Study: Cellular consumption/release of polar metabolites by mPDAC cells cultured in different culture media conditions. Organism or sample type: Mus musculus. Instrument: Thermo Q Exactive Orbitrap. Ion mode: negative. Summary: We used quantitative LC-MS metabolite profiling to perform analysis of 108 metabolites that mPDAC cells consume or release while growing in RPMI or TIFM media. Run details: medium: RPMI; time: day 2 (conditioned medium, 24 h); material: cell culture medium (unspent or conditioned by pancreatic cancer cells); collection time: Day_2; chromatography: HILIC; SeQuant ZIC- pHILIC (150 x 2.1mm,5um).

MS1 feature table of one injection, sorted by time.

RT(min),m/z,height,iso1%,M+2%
9.94,411.051,3.4e4,-,-
9.94,661.071,3.4e4,-,-
9.94,137.992,3.0e4,-,-
9.94,341.011,2.8e4,-,-
9.94,116.026,2.8e4,-,-
9.94,360.118,2.7e4,-,-
9.94,209.125,2.6e4,-,-
9.94,384.526,2.6e4,-,-
9.94,383.051,2.5e4,-,-
9.94,188.452,2.4e4,-,-
9.94,85.208,2.4e4,-,-
9.94,85.211,1.9e4,-,-
9.96,126.009,1.7e5,-,-
9.96,277.117,7.7e4,-,-
9.96,511.069,6.3e4,-,-
9.96,257.027,5.7e4,-,-
9.96,555.035,4.3e4,-,-
9.96,117.050,3.5e4,-,-
9.96,309.081,3.5e4,-,-
9.96,449.101,2.5e4,-,-
9.96,115.986,2.2e4,-,-
9.98,127.017,1.9e5,-,-
9.98,394.110,1.1e5,-,-
9.98,533.052,7.6e4,-,-
9.98,167.005,7.4e4,-,-
9.98,577.016,3.6e4,-,-
9.98,95.026,3.5e4,-,-
9.98,127.001,3.4e4,-,-
9.98,127.020,3.2e4,-,-
9.98,128.005,3.1e4,-,-
9.98,254.028,2.4e4,-,-
9.98,89.027,2.3e4,-,-
9.98,99.009,2.1e4,-,-
10.00,259.066,1.3e5,-,-
10.00,427.015,1.1e5,-,-
10.00,127.025,8.2e4,-,-
10.00,126.996,7.1e4,-,-
10.00,315.125,6.9e4,-,-
10.00,127.027,3.0e4,-,-
10.00,206.069,2.2e4,-,-
